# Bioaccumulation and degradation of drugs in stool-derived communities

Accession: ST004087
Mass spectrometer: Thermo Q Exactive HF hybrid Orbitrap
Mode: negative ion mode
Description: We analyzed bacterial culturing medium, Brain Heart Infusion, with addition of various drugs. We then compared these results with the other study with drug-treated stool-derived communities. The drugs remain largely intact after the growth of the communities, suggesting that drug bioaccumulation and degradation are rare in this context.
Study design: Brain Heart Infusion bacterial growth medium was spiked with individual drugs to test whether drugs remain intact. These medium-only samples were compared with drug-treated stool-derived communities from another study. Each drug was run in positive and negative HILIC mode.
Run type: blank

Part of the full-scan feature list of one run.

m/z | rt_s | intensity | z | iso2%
207.008 | 160 | 3.1e4 | - | -
194.955 | 160 | 3.0e4 | - | -
115.003 | 160 | 3.0e4 | - | -
210.931 | 160 | 3.0e4 | - | -
424.969 | 160 | 2.9e4 | - | -
557.000 | 160 | 2.9e4 | - | -
130.957 | 160 | 2.6e4 | - | -
467.945 | 160 | 2.6e4 | - | -
333.018 | 160 | 2.5e4 | - | -
235.982 | 160 | 2.4e4 | - | -
146.998 | 160 | 2.2e4 | - | -
310.931 | 160 | 2.2e4 | - | -
210.916 | 160 | 2.2e4 | - | -
192.984 | 161 | 6.0e4 | - | -
223.020 | 161 | 5.9e4 | - | -
159.939 | 161 | 5.8e4 | - | -
238.913 | 161 | 5.5e4 | - | -
253.980 | 161 | 4.2e4 | - | -
355.021 | 161 | 3.8e4 | - | -
112.040 | 161 | 3.8e4 | - | -
323.014 | 161 | 3.6e4 | - | -
384.922 | 161 | 2.7e4 | - | -
129.030 | 161 | 2.7e4 | - | -
400.857 | 161 | 2.1e4 | - | -
271.021 | 161 | 2.0e4 | - | -
119.946 | 161 | 1.4e5 | - | -
103.976 | 161 | 1.2e5 | - | -
254.927 | 161 | 6.4e4 | - | -
240.871 | 161 | 4.5e4 | - | -
214.879 | 161 | 4.3e4 | - | -
308.973 | 161 | 4.1e4 | - | -
237.871 | 161 | 3.4e4 | - | -
121.943 | 162 | 5.0e4 | - | -
96.008 | 162 | 4.0e4 | - | -
316.909 | 162 | 3.0e4 | - | -
171.946 | 162 | 2.8e4 | - | -
353.025 | 162 | 2.7e4 | - | -
224.999 | 162 | 2.4e4 | - | -
284.841 | 162 | 2.3e4 | - | -
387.026 | 162 | 2.1e4 | - | -
179.972 | 162 | 2.0e4 | - | -
98.938 | 162 | 1.8e5 | - | -
115.897 | 162 | 6.3e4 | - | -
156.975 | 162 | 3.0e4 | - | -
111.008 | 162 | 2.7e4 | - | -
195.913 | 162 | 2.5e4 | - | -
170.944 | 162 | 8.5e4 | - | -
408.824 | 162 | 5.8e4 | - | -
239.903 | 162 | 4.2e4 | - | -
312.836 | 162 | 4.0e4 | - | -
144.891 | 162 | 3.7e4 | - | -
148.938 | 162 | 3.4e4 | - | -
174.863 | 162 | 3.1e4 | - | -
136.862 | 162 | 2.9e4 | - | -
338.859 | 162 | 2.8e4 | - | -
109.029 | 162 | 2.6e4 | - | -
157.011 | 162 | 2.5e4 | - | -
190.880 | 162 | 2.3e4 | - | -
214.859 | 162 | 2.0e4 | - | -
170.990 | 163 | 1.7e5 | - | -
328.904 | 163 | 1.3e5 | - | -
396.891 | 163 | 5.4e4 | - | -
142.981 | 163 | 5.2e4 | - | -
186.038 | 163 | 4.9e4 | - | -
325.862 | 163 | 4.0e4 | - | -
218.853 | 163 | 3.9e4 | - | -
209.919 | 163 | 3.0e4 | - | -
312.927 | 163 | 2.9e4 | - | -
232.925 | 163 | 2.2e4 | - | -
330.899 | 163 | 6.4e4 | - | -
136.909 | 163 | 5.6e4 | - | -
134.864 | 163 | 5.5e4 | - | -
388.842 | 163 | 3.8e4 | - | -
161.935 | 163 | 3.4e4 | - | -
236.887 | 163 | 3.3e4 | - | -
256.921 | 163 | 3.0e4 | - | -
337.030 | 163 | 2.6e4 | - | -
324.833 | 163 | 2.1e4 | - | -
182.057 | 163 | 2.1e4 | - | -
192.928 | 163 | 2.7e5 | - | -
180.899 | 163 | 1.4e5 | - | -
144.955 | 163 | 3.9e4 | - | -
398.887 | 163 | 2.9e4 | - | -
108.935 | 163 | 2.6e4 | - | -
410.824 | 163 | 2.5e4 | - | -
340.836 | 163 | 2.5e4 | - | -
199.097 | 163 | 2.4e4 | - | -
246.945 | 163 | 2.3e4 | - | -
140.985 | 164 | 1.3e5 | - | -
385.873 | 164 | 4.2e4 | - | -
170.870 | 164 | 3.6e4 | - | -
165.894 | 164 | 2.8e4 | - | -
102.933 | 164 | 2.7e4 | - | -
286.841 | 164 | 2.5e4 | - | -
403.879 | 164 | 2.1e4 | - | -
132.867 | 164 | 7.9e4 | - | -
153.868 | 164 | 2.7e4 | - | -
327.906 | 164 | 2.6e4 | - | -
126.880 | 164 | 2.2e4 | - | -
201.906 | 164 | 1.7e5 | - | -
174.887 | 164 | 7.8e4 | - | -
315.833 | 164 | 3.2e4 | - | -
280.989 | 164 | 3.0e4 | - | -
160.841 | 164 | 3.0e4 | - | -
92.025 | 164 | 2.2e4 | - | -
128.928 | 164 | 2.2e4 | - | -
194.924 | 165 | 1.1e5 | - | -
349.867 | 165 | 5.1e4 | - | -
462.879 | 165 | 4.0e4 | - | -
305.885 | 165 | 3.0e4 | - | -
254.853 | 165 | 2.5e4 | - | -
339.009 | 165 | 2.0e4 | - | -
325.844 | 165 | 5.7e4 | - | -
142.981 | 165 | 5.4e4 | - | -
262.912 | 165 | 5.2e4 | - | -
472.834 | 165 | 4.3e4 | - | -
384.862 | 165 | 3.1e4 | - | -
87.924 | 165 | 3.0e4 | - | -
343.894 | 165 | 2.9e4 | - | -
474.834 | 165 | 2.5e4 | - | -
332.922 | 165 | 2.3e4 | - | -
266.882 | 165 | 2.2e4 | - | -
187.861 | 165 | 2.1e4 | - | -
367.907 | 165 | 1.1e5 | - | -
240.911 | 165 | 1.1e5 | - | -
115.944 | 165 | 5.6e4 | - | -
264.882 | 165 | 5.1e4 | - | -
417.855 | 165 | 4.3e4 | - | -
197.889 | 165 | 3.1e4 | - | -
150.001 | 165 | 2.6e4 | - | -
173.093 | 165 | 2.6e4 | - | -
234.158 | 165 | 2.2e4 | - | -
216.877 | 165 | 2.2e4 | - | -
386.861 | 165 | 2.2e4 | - | -
164.956 | 166 | 1.9e5 | - | -
229.901 | 166 | 5.1e4 | - | -
435.894 | 166 | 3.9e4 | - | -
387.115 | 166 | 3.1e4 | - | -
86.985 | 166 | 2.8e4 | - | -
207.931 | 166 | 2.6e4 | - | -
188.912 | 166 | 2.5e4 | - | -
312.927 | 166 | 2.4e4 | - | -
393.832 | 166 | 2.4e4 | - | -
196.921 | 166 | 2.2e4 | - | -
169.086 | 166 | 2.1e4 | - | -
317.831 | 166 | 2.1e4 | - | -
260.916 | 166 | 1.4e5 | - | -
237.897 | 166 | 3.4e4 | - | -
158.978 | 166 | 3.4e4 | - | -
324.908 | 166 | 2.5e4 | - | -
240.076 | 166 | 1.1e5 | - | -
91.019 | 166 | 9.8e4 | - | -
182.896 | 166 | 4.7e4 | - | -
154.928 | 166 | 4.3e4 | - | -
275.906 | 166 | 4.3e4 | - | -
332.870 | 166 | 4.1e4 | - | -
234.872 | 166 | 2.9e4 | - | -
238.836 | 166 | 2.2e4 | - | -
170.833 | 167 | 5.9e4 | - | -
168.836 | 167 | 4.7e4 | - | -
61.979 | 167 | 2.7e4 | - | -
464.879 | 167 | 2.6e4 | - | -
213.879 | 167 | 2.4e5 | - | -
218.080 | 167 | 1.5e5 | - | -
215.877 | 167 | 1.1e5 | - | -
286.068 | 167 | 7.5e4 | - | -
100.915 | 167 | 6.9e4 | - | -
311.017 | 167 | 1.7e5 | - | -
280.137 | 167 | 1.2e5 | - | -
320.972 | 167 | 9.3e4 | - | -
379.004 | 167 | 5.0e4 | - | -
259.001 | 167 | 4.0e4 | - | -
355.020 | 167 | 3.0e4 | - | -
257.005 | 167 | 2.8e4 | - | -
126.019 | 167 | 2.5e4 | - | -
227.013 | 168 | 2.7e5 | - | -
373.072 | 168 | 2.2e5 | - | -
75.030 | 168 | 1.9e5 | - | -
383.028 | 168 | 1.5e5 | - | -
269.035 | 168 | 1.4e5 | - | -
167.009 | 168 | 1.3e5 | - | -
317.041 | 168 | 1.2e5 | - | -
196.950 | 168 | 1.2e5 | - | -
101.980 | 168 | 1.1e5 | - | -
295.000 | 168 | 1.0e5 | - | -
252.985 | 168 | 9.9e4 | - | -
73.014 | 168 | 9.5e4 | - | -
274.967 | 168 | 7.9e4 | - | -
315.969 | 168 | 7.5e4 | - | -
254.985 | 168 | 6.9e4 | - | -
219.031 | 168 | 6.7e4 | - | -
314.960 | 168 | 6.5e4 | - | -
385.030 | 168 | 6.0e4 | - | -
100.952 | 168 | 5.3e4 | - | -
167.015 | 168 | 2.7e4 | - | -
346.056 | 168 | 2.6e4 | - | -
236.091 | 168 | 2.3e5 | - | -
268.027 | 168 | 1.7e5 | - | -
280.028 | 168 | 1.6e5 | - | -
162.989 | 168 | 1.6e5 | - | -
144.978 | 168 | 1.6e5 | - | -
90.987 | 168 | 1.0e5 | - | -
131.052 | 168 | 7.6e4 | - | -
319.037 | 168 | 7.1e4 | - | -
205.030 | 168 | 5.4e4 | - | -
131.045 | 168 | 5.1e4 | - | -
72.992 | 168 | 4.7e4 | - | -
119.053 | 168 | 3.4e4 | - | -
152.996 | 168 | 3.1e4 | - | -
103.003 | 168 | 3.0e4 | - | -
205.972 | 168 | 2.8e4 | - | -
186.077 | 168 | 2.8e4 | - | -
156.030 | 168 | 2.7e4 | - | -
83.930 | 168 | 2.1e4 | - | -
311.046 | 169 | 2.3e5 | - | -
147.029 | 169 | 2.3e5 | - | -
233.930 | 169 | 1.6e5 | - | -
188.941 | 169 | 1.2e5 | - | -
133.013 | 169 | 1.1e5 | - | -
313.046 | 169 | 1.1e5 | - | -
278.102 | 169 | 9.3e4 | - | -
185.006 | 169 | 9.2e4 | - | -
170.990 | 169 | 9.0e4 | - | -
310.038 | 169 | 9.0e4 | - | -
186.933 | 169 | 8.8e4 | - | -
276.089 | 169 | 8.5e4 | - | -
153.000 | 169 | 7.7e4 | - | -
176.997 | 169 | 7.0e4 | - | -
112.989 | 169 | 6.9e4 | - | -
111.008 | 169 | 6.5e4 | - | -
185.947 | 169 | 4.7e4 | - | -
102.055 | 169 | 4.0e4 | - | -
331.023 | 169 | 3.6e4 | - | -
221.903 | 169 | 3.6e4 | - | -
180.066 | 169 | 3.5e4 | - | -
205.009 | 169 | 3.1e4 | - | -
68.013 | 169 | 2.8e4 | - | -
142.943 | 169 | 2.6e4 | - | -
385.053 | 169 | 2.4e4 | - | -
194.855 | 169 | 2.2e4 | - | -
229.937 | 169 | 2.7e5 | - | -
94.994 | 169 | 2.6e5 | - | -
289.993 | 169 | 2.5e5 | - | -
130.047 | 169 | 2.1e5 | - | -
263.058 | 169 | 2.0e5 | - | -
205.000 | 169 | 1.9e5 | - | -
285.040 | 169 | 1.7e5 | - | -
118.926 | 169 | 1.6e5 | - | -
248.922 | 169 | 1.4e5 | - | -
375.038 | 169 | 1.4e5 | - | -
238.960 | 169 | 1.0e5 | - | -
209.020 | 169 | 8.4e4 | - | -
390.871 | 169 | 8.3e4 | - | -
256.024 | 169 | 8.2e4 | - | -
217.854 | 169 | 6.4e4 | - | -
202.997 | 169 | 5.6e4 | - | -
265.980 | 169 | 5.3e4 | - | -
261.042 | 169 | 4.6e4 | - | -
235.003 | 169 | 3.6e4 | - | -
289.012 | 169 | 3.5e4 | - | -
323.029 | 169 | 3.0e4 | - | -
271.021 | 169 | 3.0e4 | - | -
337.030 | 169 | 2.9e4 | - | -
126.030 | 169 | 2.6e4 | - | -
269.024 | 169 | 2.7e5 | - | -
288.983 | 169 | 2.5e5 | - | -
207.023 | 169 | 1.7e5 | - | -
365.082 | 169 | 1.5e5 | - | -
353.056 | 169 | 1.4e5 | - | -
291.006 | 169 | 1.3e5 | - | -
247.041 | 169 | 9.8e4 | - | -
357.980 | 169 | 6.9e4 | - | -
214.859 | 169 | 3.5e4 | - | -
363.074 | 169 | 3.3e4 | - | -
297.925 | 169 | 3.2e4 | - | -
463.059 | 169 | 3.2e4 | - | -
218.853 | 169 | 3.1e4 | - | -
365.025 | 169 | 3.0e4 | - | -
194.954 | 169 | 2.2e4 | - | -
200.851 | 169 | 2.1e4 | - | -
307.022 | 170 | 1.6e5 | - | -
316.977 | 170 | 1.4e5 | - | -
229.005 | 170 | 7.0e4 | - | -
318.977 | 170 | 5.6e4 | - | -
310.964 | 170 | 5.2e4 | - | -
214.033 | 170 | 4.8e4 | - | -
255.008 | 170 | 4.4e4 | - | -
316.890 | 170 | 3.5e4 | - | -
119.907 | 170 | 2.8e4 | - | -
213.879 | 170 | 2.5e5 | - | -
214.879 | 170 | 4.3e4 | - | -
184.007 | 170 | 2.5e4 | - | -
275.888 | 170 | 2.4e4 | - | -
325.844 | 170 | 2.2e4 | - | -
153.868 | 171 | 2.9e4 | - | -
178.903 | 171 | 2.8e4 | - | -
234.872 | 171 | 2.7e4 | - | -
333.938 | 171 | 2.7e4 | - | -
224.963 | 171 | 2.7e4 | - | -
133.923 | 171 | 2.1e4 | - | -
328.904 | 171 | 9.4e4 | - | -
168.836 | 171 | 4.9e4 | - | -
280.989 | 171 | 4.3e4 | - | -
335.891 | 171 | 4.0e4 | - | -
238.932 | 171 | 3.2e4 | - | -
462.879 | 171 | 3.0e4 | - | -
160.841 | 171 | 3.0e4 | - | -
280.898 | 171 | 2.8e4 | - | -
235.908 | 171 | 2.7e4 | - | -
147.011 | 171 | 2.6e4 | - | -
241.914 | 171 | 2.6e4 | - | -
155.865 | 171 | 2.4e4 | - | -
312.927 | 171 | 2.3e4 | - | -
86.985 | 171 | 2.1e4 | - | -
260.916 | 172 | 1.1e5 | - | -
394.891 | 172 | 1.0e5 | - | -
104.953 | 172 | 7.2e4 | - | -
242.943 | 172 | 6.0e4 | - | -
174.887 | 172 | 4.8e4 | - | -
310.931 | 172 | 3.5e4 | - | -
209.919 | 172 | 3.4e4 | - | -
306.919 | 172 | 3.2e4 | - | -
170.870 | 172 | 2.9e4 | - | -
285.909 | 172 | 2.7e4 | - | -
385.873 | 172 | 2.4e4 | - | -
301.012 | 172 | 2.3e4 | - | -
175.981 | 172 | 2.3e4 | - | -
258.916 | 172 | 2.7e5 | - | -
184.915 | 172 | 1.4e5 | - | -
172.957 | 172 | 1.1e5 | - | -
207.918 | 172 | 7.9e4 | - | -
387.115 | 172 | 7.7e4 | - | -
90.988 | 172 | 6.9e4 | - | -
170.833 | 172 | 6.7e4 | - | -
396.891 | 172 | 4.1e4 | - | -
229.901 | 172 | 4.0e4 | - | -
349.867 | 172 | 3.8e4 | - | -
182.896 | 172 | 3.2e4 | - | -
84.990 | 172 | 3.0e4 | - | -
336.858 | 172 | 2.6e4 | - | -
197.889 | 172 | 2.5e4 | - | -
229.916 | 172 | 2.4e4 | - | -
102.956 | 172 | 1.5e5 | - | -
119.946 | 172 | 1.2e5 | - | -
136.909 | 172 | 5.2e4 | - | -
384.935 | 172 | 4.2e4 | - | -
172.830 | 172 | 3.7e4 | - | -
330.899 | 172 | 3.0e4 | - | -
243.171 | 172 | 2.8e4 | - | -
146.998 | 172 | 2.4e4 | - | -
322.840 | 172 | 2.2e4 | - | -
388.842 | 172 | 2.1e4 | - | -
113.006 | 173 | 1.9e5 | - | -
326.903 | 173 | 1.8e5 | - | -
316.948 | 173 | 1.3e5 | - | -
180.899 | 173 | 1.1e5 | - | -
408.823 | 173 | 3.7e4 | - | -
320.890 | 173 | 3.3e4 | - | -
316.875 | 173 | 2.7e4 | - | -
162.838 | 173 | 2.4e4 | - | -
388.877 | 173 | 2.1e4 | - | -
78.958 | 173 | 9.4e4 | - | -
275.906 | 173 | 3.9e4 | - | -
248.887 | 173 | 3.0e4 | - | -
172.941 | 173 | 2.7e4 | - | -
156.975 | 173 | 2.7e4 | - | -
188.912 | 173 | 2.2e4 | - | -
472.834 | 173 | 2.1e4 | - | -
142.981 | 173 | 3.9e4 | - | -
98.971 | 173 | 3.8e4 | - | -
231.955 | 173 | 2.7e4 | - | -
291.896 | 173 | 2.6e4 | - | -
249.964 | 173 | 2.3e4 | - | -
112.989 | 174 | 7.2e4 | - | -
200.017 | 174 | 3.7e4 | - | -
91.007 | 174 | 3.2e4 | - | -
342.874 | 174 | 2.4e4 | - | -
129.975 | 174 | 2.1e5 | - | -
400.857 | 174 | 5.8e4 | - | -
221.999 | 174 | 3.9e4 | - | -
234.158 | 174 | 2.8e4 | - | -
148.938 | 174 | 2.6e4 | - | -
164.035 | 174 | 2.4e4 | - | -
144.956 | 174 | 2.3e4 | - | -
339.009 | 174 | 2.2e4 | - | -
140.985 | 174 | 1.0e5 | - | -
251.989 | 174 | 5.1e4 | - | -
390.901 | 174 | 3.7e4 | - | -
312.886 | 174 | 2.5e4 | - | -
402.858 | 174 | 2.1e4 | - | -
78.958 | 174 | 1.9e5 | - | -
111.008 | 174 | 4.9e4 | - | -
235.004 | 174 | 2.9e4 | - | -
244.898 | 174 | 2.5e4 | - | -
112.963 | 175 | 1.9e5 | - | -
254.926 | 175 | 1.6e5 | - | -
90.987 | 175 | 9.5e4 | - | -
226.978 | 175 | 8.3e4 | - | -
112.980 | 175 | 7.2e4 | - | -
254.853 | 175 | 3.7e4 | - | -
